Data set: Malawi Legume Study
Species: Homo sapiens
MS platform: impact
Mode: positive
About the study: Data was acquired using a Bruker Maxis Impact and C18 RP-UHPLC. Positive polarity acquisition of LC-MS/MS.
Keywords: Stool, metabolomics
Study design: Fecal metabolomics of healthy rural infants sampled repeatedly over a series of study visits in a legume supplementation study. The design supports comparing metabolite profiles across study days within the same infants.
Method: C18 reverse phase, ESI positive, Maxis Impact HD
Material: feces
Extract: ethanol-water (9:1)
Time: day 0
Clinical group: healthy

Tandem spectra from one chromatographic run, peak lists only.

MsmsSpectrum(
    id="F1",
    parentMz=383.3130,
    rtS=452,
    mz_array=[167.0021, 168.0579, 192.0136, 209.0836, 215.1350, 298.1393, 323.1656, 338.2867, 338.3540, 341.2749, 345.2320, 366.3697, 381.1857, 383.3152],
    intensity_array=[6.0, 5.7, 6.6, 9.0, 7.5, 9.9, 7.8, 6.0, 6.3, 6.3, 7.8, 7.8, 6.3, 100.0]
)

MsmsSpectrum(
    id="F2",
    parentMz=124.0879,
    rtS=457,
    mz_array=[123.0944, 123.9654, 124.0422, 124.0865],
    intensity_array=[10.5, 5.5, 5.9, 100.0]
)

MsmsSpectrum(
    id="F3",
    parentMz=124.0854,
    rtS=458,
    mz_array=[84.9624, 102.9498, 113.9658, 115.9620, 124.0866],
    intensity_array=[3.6, 1.8, 2.3, 1.9, 100.0]
)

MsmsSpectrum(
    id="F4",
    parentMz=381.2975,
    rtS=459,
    mz_array=[97.1004, 142.9820, 184.0762, 185.0727, 264.2744, 266.0781, 279.1985, 323.2488, 330.1037, 331.2090, 338.2527, 338.3470, 357.2403, 381.2974],
    intensity_array=[9.7, 7.8, 6.9, 6.9, 5.6, 7.8, 7.8, 6.9, 5.3, 6.3, 5.0, 8.5, 7.5, 100.0]
)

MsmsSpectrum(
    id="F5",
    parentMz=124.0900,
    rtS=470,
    mz_array=[80.0498, 83.0575, 101.0658, 113.9655, 115.9621, 117.9566],
    intensity_array=[77.2, 45.7, 100.0, 82.9, 80.0, 77.2]
)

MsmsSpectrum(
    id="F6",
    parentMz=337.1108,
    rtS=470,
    mz_array=[82.9397, 95.0864, 97.1012, 110.0983, 111.1171, 152.1506, 280.7923, 308.8947, 319.3057, 321.3266, 335.2930, 337.1065],
    intensity_array=[5.4, 8.1, 3.9, 4.4, 9.0, 5.6, 5.4, 8.1, 3.9, 3.9, 6.1, 100.0]
)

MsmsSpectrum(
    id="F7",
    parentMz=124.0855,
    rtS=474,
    mz_array=[80.0483, 83.0599, 124.0870],
    intensity_array=[2.3, 2.3, 100.0]
)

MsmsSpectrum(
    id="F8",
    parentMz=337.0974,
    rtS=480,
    mz_array=[163.9080, 184.8874, 198.9795, 253.1094, 269.1306, 269.3006, 289.2198, 307.9509, 334.8580, 335.1322],
    intensity_array=[100.0, 95.6, 69.5, 78.2, 82.6, 78.2, 73.9, 78.2, 82.6, 91.3]
)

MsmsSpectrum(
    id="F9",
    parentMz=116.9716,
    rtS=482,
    mz_array=[74.9368, 92.9478, 94.9413],
    intensity_array=[86.7, 100.0, 66.0]
)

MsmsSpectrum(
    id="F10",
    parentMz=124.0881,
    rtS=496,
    mz_array=[105.9534, 115.9652, 116.9742, 119.9561, 124.0871],
    intensity_array=[1.4, 4.1, 3.4, 2.4, 100.0]
)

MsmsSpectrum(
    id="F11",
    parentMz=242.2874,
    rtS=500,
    mz_array=[82.9434, 85.1012, 184.8897, 184.9833, 210.8821, 242.2845],
    intensity_array=[6.3, 9.5, 6.9, 6.3, 5.5, 100.0]
)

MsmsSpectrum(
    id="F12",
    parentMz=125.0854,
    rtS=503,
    mz_array=[83.0564, 84.0442, 84.0554, 115.9646, 116.9772],
    intensity_array=[43.3, 33.3, 35.0, 28.3, 100.0]
)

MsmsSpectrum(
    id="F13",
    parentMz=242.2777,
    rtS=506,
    mz_array=[85.0986, 90.9787, 173.1335, 184.8676, 206.1523, 225.0880],
    intensity_array=[87.5, 100.0, 50.0, 60.0, 62.5, 45.0]
)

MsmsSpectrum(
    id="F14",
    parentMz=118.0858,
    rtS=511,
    mz_array=[93.9526, 118.0862],
    intensity_array=[5.5, 100.0]
)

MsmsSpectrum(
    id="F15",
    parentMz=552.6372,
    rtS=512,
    mz_array=[184.8909, 190.9033, 208.2120, 208.9052, 215.1429, 250.1872, 282.2876, 296.2540, 298.3481, 342.7690, 387.7680, 550.5744, 550.6282, 552.6393],
    intensity_array=[6.8, 10.0, 3.2, 3.1, 3.7, 3.5, 3.6, 4.4, 9.4, 3.5, 4.2, 6.5, 100.0, 6.8]
)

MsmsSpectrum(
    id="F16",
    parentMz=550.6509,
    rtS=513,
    mz_array=[162.9079, 184.8909, 218.9374, 239.2345, 272.9243, 298.2566, 298.3517, 302.2062, 318.1724, 342.7700, 343.1179, 343.8452, 534.4346, 536.4550],
    intensity_array=[21.2, 84.9, 33.3, 20.5, 18.9, 22.0, 100.0, 20.5, 20.5, 21.2, 22.7, 18.9, 27.3, 28.0]
)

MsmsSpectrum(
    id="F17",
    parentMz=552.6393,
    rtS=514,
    mz_array=[177.1100, 184.0735, 184.9753, 284.8133, 286.2416, 297.3416, 298.3488, 342.7716, 367.7925, 400.7691, 508.9400, 550.2336, 550.6260, 552.6406],
    intensity_array=[7.8, 4.6, 4.9, 6.2, 5.1, 6.2, 13.5, 4.7, 4.6, 4.7, 4.6, 4.7, 100.0, 13.7]
)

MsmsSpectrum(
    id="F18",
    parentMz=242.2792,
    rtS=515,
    mz_array=[85.1008, 125.0598, 170.8844, 184.8888, 228.8813, 238.8779],
    intensity_array=[61.9, 50.0, 61.9, 100.0, 59.5, 42.9]
)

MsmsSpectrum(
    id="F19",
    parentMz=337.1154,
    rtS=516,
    mz_array=[151.0932, 172.0869, 184.8890, 198.8638, 201.0094, 215.8689, 254.1366],
    intensity_array=[79.3, 86.2, 89.6, 100.0, 72.4, 79.3, 79.3]
)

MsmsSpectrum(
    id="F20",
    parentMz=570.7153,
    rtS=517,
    mz_array=[140.0690, 184.8906, 247.8252, 264.9193, 273.1805, 280.8481, 284.8163, 324.7962, 336.9326, 342.8072, 400.7273, 449.2992, 568.5585, 570.7152],
    intensity_array=[17.1, 14.3, 14.9, 10.6, 9.9, 11.2, 16.8, 9.6, 14.9, 9.6, 10.3, 11.2, 14.3, 100.0]
)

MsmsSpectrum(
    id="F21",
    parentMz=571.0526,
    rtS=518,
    mz_array=[90.9737, 200.9495, 267.1772, 270.8936, 287.2276, 313.1931, 395.1510, 422.0266, 482.7569, 547.8989, 561.9654, 568.5672, 569.4312, 571.0479],
    intensity_array=[16.4, 11.8, 10.2, 10.2, 10.5, 11.1, 13.3, 11.4, 10.2, 12.1, 11.8, 15.5, 13.9, 100.0]
)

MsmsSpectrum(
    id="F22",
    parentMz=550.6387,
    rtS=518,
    mz_array=[117.0899, 118.0908, 146.1159, 175.1312, 184.8887, 215.0918, 218.9192, 226.9549, 255.0021, 258.1583, 297.8624, 299.3590, 515.2047, 548.5003],
    intensity_array=[100.0, 42.4, 69.5, 71.2, 55.9, 74.6, 57.6, 55.9, 45.8, 50.9, 57.6, 62.7, 42.4, 44.1]
)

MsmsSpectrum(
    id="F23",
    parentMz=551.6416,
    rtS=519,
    mz_array=[117.0888, 135.1026, 184.8999, 186.8925, 208.9135, 282.8273, 298.3476, 352.7944, 354.2739, 395.1061, 504.6862, 535.0467, 549.2734, 549.4064],
    intensity_array=[36.8, 34.7, 37.9, 29.5, 28.4, 30.5, 100.0, 27.4, 28.4, 29.5, 29.5, 31.6, 33.7, 34.7]
)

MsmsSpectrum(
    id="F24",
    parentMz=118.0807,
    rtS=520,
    mz_array=[94.9437],
    intensity_array=[100.0]
)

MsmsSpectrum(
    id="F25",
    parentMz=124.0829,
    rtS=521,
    mz_array=[91.0104, 115.9622],
    intensity_array=[100.0, 76.7]
)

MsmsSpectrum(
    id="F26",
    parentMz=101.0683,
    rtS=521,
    mz_array=[83.0844, 88.0238, 96.9915, 98.0069, 101.0703],
    intensity_array=[11.6, 7.2, 8.7, 13.0, 100.0]
)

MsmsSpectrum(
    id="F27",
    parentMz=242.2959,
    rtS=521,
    mz_array=[85.1004, 175.0336, 177.9702, 184.8768, 192.8621, 199.1019, 228.8957],
    intensity_array=[100.0, 77.4, 54.8, 64.5, 77.4, 58.1, 71.0]
)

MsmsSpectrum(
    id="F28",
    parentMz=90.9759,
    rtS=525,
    mz_array=[78.9973, 88.0029],
    intensity_array=[11.9, 100.0]
)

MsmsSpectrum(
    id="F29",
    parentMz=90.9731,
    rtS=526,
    mz_array=[78.9978, 87.9991],
    intensity_array=[68.8, 100.0]
)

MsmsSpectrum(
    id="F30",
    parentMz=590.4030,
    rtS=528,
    mz_array=[80.9464, 90.9746, 184.8906, 310.3056, 337.0949, 352.8057, 544.7904, 569.3494, 587.3815, 587.5511, 588.3895, 588.4921, 588.5494, 590.4024],
    intensity_array=[8.6, 11.1, 7.2, 8.0, 5.5, 5.6, 6.0, 7.2, 5.9, 100.0, 15.1, 8.7, 42.4, 81.4]
)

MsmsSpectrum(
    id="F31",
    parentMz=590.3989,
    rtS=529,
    mz_array=[117.0920, 184.8888, 186.1323, 244.1646, 284.8140, 352.8014, 384.7441, 564.4504, 576.1076, 587.5498, 587.8904, 588.4786, 588.5541, 590.4045],
    intensity_array=[8.6, 7.6, 4.2, 5.9, 9.3, 4.3, 4.9, 4.5, 5.5, 97.5, 4.7, 4.7, 37.1, 100.0]
)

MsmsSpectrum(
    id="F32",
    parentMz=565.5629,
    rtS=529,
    mz_array=[158.9626, 184.8896, 226.9493, 281.2899, 282.2367, 282.2802, 299.3102, 309.3228, 310.3149, 311.3156, 324.3138, 327.3368, 352.7997, 565.5591],
    intensity_array=[11.9, 10.2, 14.7, 22.9, 11.2, 100.0, 18.6, 13.8, 49.9, 11.7, 9.7, 25.0, 18.4, 69.3]
)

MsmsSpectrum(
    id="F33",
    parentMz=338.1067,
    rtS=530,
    mz_array=[112.1185, 128.9626, 136.1226, 150.1410, 156.1400, 205.0836, 212.8839, 257.0376, 268.9568, 290.6891, 295.1846, 336.2097, 338.1075],
    intensity_array=[34.6, 44.2, 42.3, 51.9, 51.9, 32.7, 100.0, 46.2, 32.7, 65.4, 50.0, 36.5, 90.4]
)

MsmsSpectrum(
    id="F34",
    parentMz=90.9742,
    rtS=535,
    mz_array=[74.9348, 88.0033, 89.0030],
    intensity_array=[17.3, 100.0, 17.3]
)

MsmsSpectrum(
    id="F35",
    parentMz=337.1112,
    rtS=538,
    mz_array=[111.1161, 143.0178, 143.0844, 165.1593, 169.0339, 192.1076, 200.8581, 200.9509, 201.9371, 220.1643, 296.1530, 307.1689, 333.2802, 335.2041],
    intensity_array=[96.9, 100.0, 72.7, 81.8, 63.6, 69.7, 51.5, 51.5, 66.7, 60.6, 57.6, 69.7, 54.5, 93.9]
)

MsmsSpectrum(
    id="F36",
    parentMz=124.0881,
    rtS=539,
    mz_array=[84.0473, 116.9721, 124.0868],
    intensity_array=[2.4, 0.9, 100.0]
)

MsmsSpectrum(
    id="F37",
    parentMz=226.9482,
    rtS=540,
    mz_array=[90.9758, 117.9766, 119.9767, 158.9629, 161.9695, 184.9755, 203.9890],
    intensity_array=[100.0, 4.4, 6.1, 13.2, 5.8, 8.8, 4.4]
)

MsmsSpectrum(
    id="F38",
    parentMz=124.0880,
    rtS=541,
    mz_array=[83.0602, 107.0546, 124.0864],
    intensity_array=[3.5, 1.0, 100.0]
)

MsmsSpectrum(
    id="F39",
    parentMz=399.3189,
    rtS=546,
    mz_array=[123.0800, 184.8876, 232.0937, 284.8139, 330.1698, 352.7979, 352.8242, 356.3341, 356.9637, 357.1476, 364.2399, 382.3119, 394.0059, 397.1907],
    intensity_array=[29.9, 100.0, 23.4, 67.3, 22.4, 29.0, 34.6, 26.2, 23.4, 22.4, 21.5, 21.5, 23.4, 22.4]
)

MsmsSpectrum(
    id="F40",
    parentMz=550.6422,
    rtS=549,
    mz_array=[123.0305, 147.0109, 157.1188, 216.1032, 216.9240, 226.9479, 282.8224, 298.3475, 299.3560, 366.0260, 368.9098, 484.6916, 510.9780, 531.3317],
    intensity_array=[25.8, 34.0, 26.8, 27.8, 100.0, 27.8, 25.8, 62.9, 25.8, 29.9, 24.7, 27.8, 24.7, 31.9]
)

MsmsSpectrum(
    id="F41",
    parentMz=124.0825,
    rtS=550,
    mz_array=[83.0596, 84.0555, 115.9617],
    intensity_array=[100.0, 17.6, 16.0]
)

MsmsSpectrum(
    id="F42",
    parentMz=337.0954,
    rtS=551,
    mz_array=[81.0707, 82.9448, 140.1229, 169.0324, 170.9631, 190.9715, 200.9554, 217.1612, 241.1327, 267.0828, 319.9528, 321.1099, 321.3245, 335.1879],
    intensity_array=[46.5, 53.5, 86.0, 100.0, 41.9, 53.5, 39.5, 60.5, 62.8, 58.1, 55.8, 58.1, 55.8, 69.7]
)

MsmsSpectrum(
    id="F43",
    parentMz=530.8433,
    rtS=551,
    mz_array=[90.9729, 123.0371, 158.9616, 168.0355, 184.8875, 190.9034, 191.8983, 208.9147, 216.9272, 226.9090, 226.9518, 324.8768, 346.7859, 366.3013],
    intensity_array=[40.1, 9.3, 27.1, 7.5, 17.8, 23.8, 6.5, 12.7, 6.5, 7.2, 100.0, 9.3, 7.0, 7.0]
)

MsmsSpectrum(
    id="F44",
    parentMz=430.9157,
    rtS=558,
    mz_array=[90.9751, 91.0688, 151.9973, 158.9596, 182.1393, 190.8979, 191.1037, 226.9504, 227.9522, 294.9363, 373.1381, 384.7446, 429.3134, 429.3710],
    intensity_array=[26.8, 7.9, 8.2, 8.8, 8.5, 11.5, 7.9, 100.0, 11.9, 12.5, 9.4, 10.0, 16.4, 37.4]
)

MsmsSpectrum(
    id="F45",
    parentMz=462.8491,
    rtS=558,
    mz_array=[82.9464, 90.9760, 122.9835, 158.9643, 176.9292, 184.8893, 185.8884, 190.9704, 200.9487, 226.9534, 296.9725, 326.9006, 421.3800, 461.2762],
    intensity_array=[7.9, 15.6, 8.6, 100.0, 7.0, 14.2, 13.6, 14.9, 7.9, 84.8, 7.9, 9.9, 7.3, 13.2]
)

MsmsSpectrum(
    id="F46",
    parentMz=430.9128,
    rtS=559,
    mz_array=[82.0715, 90.9767, 158.9637, 165.0844, 191.0575, 213.0635, 226.9512, 230.0004, 286.9905, 289.2098, 296.9017, 361.0214, 429.3215, 429.3714],
    intensity_array=[10.0, 37.8, 20.7, 10.6, 11.2, 9.1, 100.0, 8.9, 9.4, 9.4, 9.4, 8.6, 10.3, 41.0]
)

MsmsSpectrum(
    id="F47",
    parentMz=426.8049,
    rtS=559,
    mz_array=[90.9752, 158.9626, 181.9922, 184.8877, 190.8986, 190.9689, 191.8914, 205.1209, 226.9019, 226.9489, 260.8687, 285.8347, 358.9738, 362.6947],
    intensity_array=[100.0, 21.2, 7.4, 24.9, 8.5, 6.9, 6.6, 13.2, 8.2, 23.8, 7.1, 7.1, 11.4, 10.3]
)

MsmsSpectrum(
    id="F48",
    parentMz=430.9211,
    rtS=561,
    mz_array=[85.0269, 90.9766, 158.9635, 165.0900, 165.1010, 184.8754, 190.0186, 226.9505, 252.8740, 294.9403, 392.9799, 429.2859, 429.3216, 429.3722],
    intensity_array=[5.8, 19.0, 14.8, 6.0, 8.0, 5.8, 5.8, 100.0, 7.7, 6.2, 7.5, 13.7, 20.8, 9.3]
)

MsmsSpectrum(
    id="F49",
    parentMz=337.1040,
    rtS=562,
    mz_array=[87.9776, 122.1043, 134.9996, 140.9757, 184.8911, 203.0475, 268.0562, 270.9543, 288.2970, 334.9779, 337.1039],
    intensity_array=[5.7, 5.2, 12.6, 7.2, 4.4, 3.5, 3.5, 5.7, 7.6, 5.7, 100.0]
)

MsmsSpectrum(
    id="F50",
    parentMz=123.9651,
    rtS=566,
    mz_array=[82.0622, 83.0573, 89.9130, 115.9611],
    intensity_array=[62.8, 100.0, 100.0, 51.4]
)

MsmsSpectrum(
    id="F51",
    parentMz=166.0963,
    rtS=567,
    mz_array=[83.0592, 107.9704, 124.0866, 125.0804, 140.0859, 149.0904, 166.0978],
    intensity_array=[5.7, 5.0, 55.1, 16.7, 5.5, 5.0, 100.0]
)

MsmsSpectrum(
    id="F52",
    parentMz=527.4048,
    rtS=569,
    mz_array=[133.0839, 158.9673, 164.9220, 226.9003, 226.9501, 245.1505, 327.2240, 347.7916, 458.9608, 461.0400, 524.8309, 525.2741, 525.8670, 527.4062],
    intensity_array=[8.3, 14.7, 8.6, 8.9, 29.4, 22.4, 17.2, 8.9, 9.9, 9.9, 10.9, 14.1, 10.5, 100.0]
)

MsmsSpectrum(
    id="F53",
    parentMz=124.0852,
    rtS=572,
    mz_array=[83.0598, 107.0626, 124.0862],
    intensity_array=[2.1, 0.8, 100.0]
)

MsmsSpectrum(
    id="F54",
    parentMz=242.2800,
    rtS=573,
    mz_array=[85.1020, 90.9757, 125.9754, 174.9344, 175.0345, 184.8844, 212.1308, 221.0187, 226.2243],
    intensity_array=[31.3, 100.0, 31.3, 35.8, 31.3, 25.4, 25.4, 32.8, 32.8]
)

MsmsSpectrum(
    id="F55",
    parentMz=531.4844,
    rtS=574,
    mz_array=[90.9749, 158.9620, 226.0128, 226.9033, 226.9520, 227.9518, 245.0741, 262.2096, 361.9500, 362.9220, 394.9445, 458.0445, 529.3665, 531.4853],
    intensity_array=[17.7, 12.1, 3.8, 5.2, 100.0, 4.7, 4.5, 4.9, 4.1, 5.2, 4.1, 4.8, 4.2, 91.1]
)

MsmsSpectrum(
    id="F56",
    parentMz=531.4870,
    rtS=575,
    mz_array=[90.9745, 158.9653, 170.0809, 190.8993, 200.9581, 206.9260, 226.8993, 226.9523, 227.9577, 362.9287, 396.9047, 414.8994, 485.2887, 531.4874],
    intensity_array=[4.6, 14.6, 1.9, 2.0, 1.8, 1.8, 1.9, 59.6, 2.1, 2.2, 2.0, 1.8, 2.0, 100.0]
)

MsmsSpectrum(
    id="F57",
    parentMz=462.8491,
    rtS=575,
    mz_array=[90.9764, 91.9828, 107.9668, 158.9641, 190.9035, 226.9511, 227.9567, 284.8178, 295.1595, 297.8664, 326.8850, 357.2376, 394.9526, 461.2757],
    intensity_array=[100.0, 6.5, 5.5, 54.8, 6.0, 94.7, 6.7, 6.2, 6.0, 5.8, 6.0, 6.5, 6.7, 6.0]
)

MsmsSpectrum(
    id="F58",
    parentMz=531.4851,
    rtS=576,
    mz_array=[90.9746, 122.9893, 158.9623, 184.8902, 191.0291, 226.8926, 226.9523, 253.1566, 258.8929, 264.9701, 325.1685, 463.1772, 492.0204, 531.4871],
    intensity_array=[13.0, 1.6, 12.4, 1.6, 1.7, 2.5, 64.0, 1.8, 1.6, 1.6, 1.4, 1.8, 1.7, 100.0]
)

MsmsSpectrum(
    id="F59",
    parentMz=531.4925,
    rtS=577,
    mz_array=[80.9475, 90.9756, 158.9652, 161.0214, 226.9522, 227.9629, 258.9796, 284.1002, 294.9425, 396.9099, 462.9567, 464.9865, 529.4065, 531.4861],
    intensity_array=[2.8, 13.0, 25.7, 3.0, 100.0, 4.1, 3.3, 2.9, 5.9, 3.6, 3.0, 2.8, 5.5, 92.7]
)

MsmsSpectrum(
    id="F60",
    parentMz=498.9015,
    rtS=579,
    mz_array=[90.9749, 104.0128, 158.9632, 211.0063, 216.1009, 216.8866, 226.9064, 226.9524, 252.8675, 294.9394, 332.8759, 362.9292, 366.9400, 496.8438],
    intensity_array=[24.1, 7.1, 68.0, 8.5, 8.2, 7.4, 9.5, 100.0, 13.2, 9.8, 7.4, 26.7, 7.4, 7.1]
)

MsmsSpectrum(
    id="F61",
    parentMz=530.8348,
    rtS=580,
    mz_array=[90.9755, 156.8000, 158.9656, 161.0130, 170.0288, 211.0434, 226.9519, 227.9497, 284.8230, 326.8716, 328.9909, 331.0389, 346.2419, 416.8154],
    intensity_array=[23.8, 4.3, 12.9, 4.5, 4.6, 3.9, 100.0, 9.4, 6.7, 4.3, 3.8, 5.0, 4.9, 4.5]
)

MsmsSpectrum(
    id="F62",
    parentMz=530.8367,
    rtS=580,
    mz_array=[90.9762, 133.9834, 140.9562, 158.9637, 165.0622, 226.9523, 227.9259, 228.9524, 361.2691, 362.9366, 363.1638, 363.1926, 515.0511, 528.0301],
    intensity_array=[20.9, 5.4, 6.0, 37.7, 6.4, 100.0, 5.2, 7.9, 6.6, 10.1, 5.2, 6.6, 6.8, 6.0]
)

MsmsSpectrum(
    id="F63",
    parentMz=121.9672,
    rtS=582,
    mz_array=[77.0360, 96.0415, 121.9651],
    intensity_array=[3.5, 5.3, 100.0]
)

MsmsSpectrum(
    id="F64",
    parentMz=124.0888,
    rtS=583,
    mz_array=[82.0733, 83.0586, 84.0410, 84.0549, 124.0866],
    intensity_array=[1.8, 1.0, 1.3, 0.8, 100.0]
)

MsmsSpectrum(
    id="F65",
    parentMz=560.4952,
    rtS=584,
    mz_array=[90.9761, 158.9623, 167.1447, 168.0416, 195.9685, 226.9477, 242.8427, 258.9255, 326.8701, 335.9445, 352.9035, 372.1279, 524.3192, 560.5024],
    intensity_array=[21.9, 33.5, 5.6, 7.6, 6.2, 26.9, 5.2, 5.6, 12.4, 5.0, 5.2, 5.4, 5.0, 100.0]
)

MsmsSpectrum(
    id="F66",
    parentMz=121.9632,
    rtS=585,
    mz_array=[98.9472, 121.9650],
    intensity_array=[4.4, 100.0]
)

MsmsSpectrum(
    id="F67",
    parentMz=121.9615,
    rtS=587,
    mz_array=[80.9407, 108.9378, 121.9653],
    intensity_array=[10.0, 4.3, 100.0]
)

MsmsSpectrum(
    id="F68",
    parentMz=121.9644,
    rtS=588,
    mz_array=[95.0605, 121.9648],
    intensity_array=[6.9, 100.0]
)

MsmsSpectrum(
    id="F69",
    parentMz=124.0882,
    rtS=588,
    mz_array=[83.0605, 84.0342, 124.0862],
    intensity_array=[1.7, 1.1, 100.0]
)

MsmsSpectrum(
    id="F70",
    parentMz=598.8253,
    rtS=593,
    mz_array=[90.9759, 132.9878, 158.9639, 200.9527, 226.8930, 226.9232, 226.9540, 227.9582, 294.9353, 295.8954, 362.8899, 362.9286, 368.9492, 556.4061],
    intensity_array=[19.2, 13.8, 46.4, 12.0, 9.8, 13.0, 100.0, 14.2, 11.5, 10.6, 9.1, 56.0, 11.1, 8.8]
)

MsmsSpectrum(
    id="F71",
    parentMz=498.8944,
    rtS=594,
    mz_array=[90.9765, 158.9644, 216.9269, 226.9518, 228.9591, 293.9384, 294.9371, 294.9775, 362.9326, 433.0043, 495.5500, 496.3337, 497.2353, 497.2768],
    intensity_array=[19.7, 14.6, 6.0, 100.0, 6.9, 6.0, 6.2, 6.2, 8.7, 9.4, 5.2, 11.4, 5.6, 7.1]
)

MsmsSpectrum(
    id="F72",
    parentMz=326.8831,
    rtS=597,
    mz_array=[82.9433, 90.9753, 135.0066, 158.9642, 159.9681, 190.9067, 233.9002, 248.9130, 256.9682, 261.8828, 281.8943, 282.9579, 283.3100, 325.2036],
    intensity_array=[2.6, 100.0, 4.3, 46.6, 5.0, 10.8, 2.6, 3.3, 4.8, 2.6, 5.0, 2.5, 2.7, 4.5]
)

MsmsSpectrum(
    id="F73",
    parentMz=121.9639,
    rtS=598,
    mz_array=[120.0313, 121.9660],
    intensity_array=[5.5, 100.0]
)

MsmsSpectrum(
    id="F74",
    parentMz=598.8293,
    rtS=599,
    mz_array=[90.9766, 158.9634, 195.9744, 226.9526, 264.8977, 294.9370, 331.9494, 362.9324, 363.9359, 399.1304, 430.9139, 431.0401, 504.9306, 530.9785],
    intensity_array=[27.4, 62.7, 12.7, 100.0, 14.4, 14.1, 8.2, 63.8, 11.0, 8.5, 10.2, 9.0, 9.3, 10.2]
)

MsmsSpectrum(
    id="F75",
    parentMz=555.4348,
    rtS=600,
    mz_array=[90.9768, 216.9224, 226.9530, 273.1775, 274.1839, 327.2287, 328.2301, 352.9064, 552.6348, 553.3041, 553.3482, 553.6399, 553.8516, 555.4365],
    intensity_array=[13.4, 19.4, 29.4, 13.6, 13.4, 14.6, 17.7, 9.6, 26.3, 12.7, 23.2, 17.7, 17.7, 100.0]
)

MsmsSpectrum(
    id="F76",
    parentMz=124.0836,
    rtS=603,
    mz_array=[82.9381, 83.0604, 121.9675, 124.0864],
    intensity_array=[0.6, 1.8, 0.5, 100.0]
)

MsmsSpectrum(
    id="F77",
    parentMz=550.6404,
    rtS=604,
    mz_array=[82.9406, 90.9803, 123.0425, 156.9907, 226.9510, 243.9429, 280.8959, 296.3369, 298.3476, 299.3495, 335.4128, 485.7553, 534.5223, 548.5016],
    intensity_array=[33.7, 32.7, 31.7, 33.7, 52.5, 48.5, 37.6, 33.7, 100.0, 39.6, 35.6, 32.7, 39.6, 33.7]
)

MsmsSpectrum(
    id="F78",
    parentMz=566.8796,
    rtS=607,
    mz_array=[90.9755, 140.0717, 158.9104, 158.9647, 159.1843, 161.0202, 226.9506, 227.9560, 294.9346, 317.8820, 362.9246, 420.8793, 428.8605, 430.9178],
    intensity_array=[46.6, 12.3, 12.3, 55.0, 10.0, 10.0, 100.0, 17.8, 24.3, 9.7, 49.8, 10.4, 11.7, 30.7]
)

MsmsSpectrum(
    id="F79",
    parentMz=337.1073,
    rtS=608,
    mz_array=[132.9810, 133.9812, 134.9970, 152.0007, 202.0228, 214.0998, 254.1279, 254.9952, 268.9916, 270.9618, 271.1139, 335.2171, 335.3036, 337.1095],
    intensity_array=[3.5, 3.5, 9.0, 3.5, 3.0, 2.8, 3.3, 4.2, 3.5, 5.7, 5.5, 3.7, 3.3, 100.0]
)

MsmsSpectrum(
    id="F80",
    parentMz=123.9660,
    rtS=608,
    mz_array=[121.9707, 123.9648],
    intensity_array=[25.4, 100.0]
)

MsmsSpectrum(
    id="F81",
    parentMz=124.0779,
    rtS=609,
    mz_array=[83.0601, 84.0517, 115.9610, 121.9634],
    intensity_array=[100.0, 61.5, 84.6, 100.0]
)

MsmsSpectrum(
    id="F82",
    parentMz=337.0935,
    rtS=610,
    mz_array=[89.9906, 129.9900, 132.9855, 134.9961, 165.0723, 184.8760, 190.9020, 200.8632, 202.9923, 268.9670, 277.1875, 335.1558, 335.1827, 335.2131],
    intensity_array=[52.3, 58.5, 100.0, 66.1, 38.4, 32.3, 33.9, 26.1, 36.9, 30.8, 32.3, 32.3, 27.7, 29.2]
)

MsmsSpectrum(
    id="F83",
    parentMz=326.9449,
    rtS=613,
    mz_array=[90.9753, 116.9665, 120.9843, 146.9188, 158.9632, 164.9183, 190.9038, 208.9116, 233.8934, 258.9038, 265.1086, 279.9077, 287.7140, 325.1802],
    intensity_array=[100.0, 3.6, 3.9, 6.6, 38.4, 3.7, 8.4, 4.4, 3.9, 5.6, 3.9, 3.7, 12.2, 3.4]
)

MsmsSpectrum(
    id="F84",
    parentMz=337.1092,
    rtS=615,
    mz_array=[132.9923, 133.9450, 135.0031, 138.0659, 193.0835, 202.0232, 266.9944, 277.1360, 279.1146, 290.1504, 294.1516, 319.0921, 337.1043],
    intensity_array=[3.6, 3.4, 2.8, 4.9, 5.2, 2.9, 10.4, 3.4, 3.6, 5.7, 3.2, 3.2, 100.0]
)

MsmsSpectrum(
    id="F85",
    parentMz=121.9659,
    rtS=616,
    mz_array=[105.0654, 121.9638],
    intensity_array=[10.8, 100.0]
)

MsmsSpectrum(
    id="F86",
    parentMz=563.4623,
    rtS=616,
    mz_array=[90.9747, 140.0711, 158.9638, 226.9550, 227.9514, 297.0107, 362.8812, 362.9291, 426.8971, 430.9080, 457.2775, 560.5159, 561.3199, 561.5369],
    intensity_array=[18.3, 8.3, 44.4, 100.0, 8.0, 11.5, 8.5, 20.3, 9.5, 17.3, 18.0, 27.3, 38.8, 10.0]
)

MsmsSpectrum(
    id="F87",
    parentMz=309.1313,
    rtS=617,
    mz_array=[133.0869, 174.9937, 184.8911, 190.9908, 195.9828, 198.0661, 240.9729, 243.0225, 243.9071, 251.0835, 251.1196, 265.1758, 270.2917, 309.1341],
    intensity_array=[6.9, 6.3, 6.9, 7.6, 8.8, 5.7, 12.0, 10.7, 5.7, 6.6, 5.7, 8.2, 8.5, 100.0]
)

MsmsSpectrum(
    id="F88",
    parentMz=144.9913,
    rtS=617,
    mz_array=[121.9652, 122.9666, 123.9566, 131.9604],
    intensity_array=[100.0, 3.0, 3.4, 11.6]
)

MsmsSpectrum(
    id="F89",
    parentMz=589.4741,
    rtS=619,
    mz_array=[89.0608, 130.9673, 132.0414, 158.9795, 191.0356, 216.9211, 226.9493, 232.1113, 352.0966, 352.9055, 456.2380, 587.4308, 587.5472, 589.4813],
    intensity_array=[7.3, 7.3, 6.6, 8.0, 8.5, 10.9, 19.0, 10.2, 7.5, 10.7, 7.5, 10.0, 100.0, 17.3]
)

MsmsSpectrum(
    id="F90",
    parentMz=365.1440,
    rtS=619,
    mz_array=[90.9750, 158.9652, 160.9681, 173.0226, 184.8888, 197.9747, 215.9307, 226.9012, 226.9518, 296.9497, 313.0944, 327.0987, 363.1616, 365.1407],
    intensity_array=[99.2, 90.5, 5.3, 5.3, 5.3, 5.9, 6.1, 5.1, 100.0, 5.1, 5.5, 5.5, 7.8, 35.7]
)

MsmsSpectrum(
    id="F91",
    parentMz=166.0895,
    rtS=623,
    mz_array=[107.0577, 108.0455, 120.0783, 122.0839, 124.0641, 124.0884, 125.0874, 126.0881, 126.1029, 149.0670, 149.1021],
    intensity_array=[10.7, 17.3, 11.7, 12.8, 15.8, 100.0, 21.9, 11.7, 11.7, 20.4, 13.8]
)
